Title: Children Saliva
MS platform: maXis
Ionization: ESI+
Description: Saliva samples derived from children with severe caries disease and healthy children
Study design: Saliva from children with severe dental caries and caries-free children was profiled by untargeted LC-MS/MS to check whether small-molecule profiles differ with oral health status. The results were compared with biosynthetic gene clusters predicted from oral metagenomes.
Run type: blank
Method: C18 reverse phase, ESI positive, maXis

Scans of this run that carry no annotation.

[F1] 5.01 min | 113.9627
113.0582 | 113 / 113.9591 | 297 / 114.0909 | 999

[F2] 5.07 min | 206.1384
170.1215 | 170 / 184.9781 | 110 / 188.0268 | 138 / 206.1358 | 999

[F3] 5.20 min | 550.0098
115.9591 | 362 / 155.0123 | 202 / 401.8550 | 362 / 412.9364 | 287 / 413.9380 | 519 / 425.8923 | 169 / 436.0326 | 177 / 441.1463 | 84 / 451.9386 | 219 / 484.9653 | 232 / 489.5308 | 392 / 510.8383 | 358 / 526.9907 | 999 / 528.9955 | 207

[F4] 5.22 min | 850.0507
140.0676 | 211 / 242.8351 | 222 / 286.9964 | 147 / 339.9464 | 114 / 363.0432 | 103 / 510.0016 | 145 / 543.9597 | 106 / 554.5834 | 158 / 583.9852 | 143 / 641.3167 | 121 / 697.9956 | 123 / 698.9150 | 125 / 808.0118 | 999 / 850.0504 | 202

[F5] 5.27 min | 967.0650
233.0770 | 53 / 321.9290 | 92 / 329.0215 | 76 / 347.0135 | 80 / 677.9746 | 138 / 686.7986 | 59 / 709.9215 | 55 / 711.0211 | 59 / 771.6555 | 59 / 775.7578 | 48 / 911.3600 | 57 / 921.9354 | 77 / 922.0161 | 999 / 923.0060 | 177

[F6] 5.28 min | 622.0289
197.0322 | 48 / 225.9335 | 67 / 248.0064 | 71 / 289.9555 | 45 / 311.9534 | 83 / 321.0488 | 55 / 325.0079 | 54 / 341.2486 | 53 / 351.9589 | 66 / 393.9729 | 62 / 411.9718 | 55 / 540.0027 | 192 / 558.0029 | 58 / 622.0286 | 999

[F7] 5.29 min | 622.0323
196.9580 | 61 / 245.0288 | 69 / 246.9798 | 103 / 247.9073 | 50 / 290.9269 | 43 / 351.9570 | 50 / 352.9418 | 43 / 353.0280 | 43 / 415.9648 | 53 / 455.9854 | 45 / 478.0029 | 103 / 539.9940 | 81 / 582.9961 | 52 / 622.0283 | 999

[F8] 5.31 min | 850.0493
183.0312 | 315 / 231.0745 | 282 / 267.9877 | 361 / 362.8718 | 336 / 411.1451 | 228 / 468.7404 | 240 / 579.6680 | 303 / 629.0372 | 182 / 682.9567 | 216 / 688.8445 | 249 / 806.0049 | 282 / 806.0394 | 187 / 808.0181 | 999 / 817.0536 | 232

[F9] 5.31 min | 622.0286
274.9306 | 48 / 309.0031 | 41 / 309.9507 | 46 / 371.9700 | 85 / 387.9254 | 41 / 399.7661 | 49 / 414.9679 | 46 / 455.9919 | 104 / 475.9997 | 53 / 539.9903 | 62 / 558.0267 | 46 / 572.9216 | 42 / 618.9283 | 43 / 622.0295 | 999

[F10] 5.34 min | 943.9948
173.0564 | 147 / 256.1600 | 255 / 310.1670 | 194 / 319.2250 | 188 / 336.2206 | 160 / 352.9543 | 121 / 688.0140 | 130 / 777.1160 | 136 / 818.1055 | 112 / 822.7988 | 97 / 832.9093 | 97 / 869.5167 | 196 / 882.1319 | 99 / 943.9877 | 999

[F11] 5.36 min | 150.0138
119.0962 | 218 / 132.0017 | 999 / 150.0133 | 478

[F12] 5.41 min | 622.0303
248.9193 | 41 / 269.9361 | 46 / 290.9418 | 34 / 330.0134 | 42 / 382.7400 | 37 / 391.9729 | 35 / 393.0652 | 59 / 393.9747 | 44 / 413.9738 | 35 / 433.9732 | 34 / 455.9846 | 102 / 540.0099 | 106 / 551.3560 | 44 / 622.0322 | 999
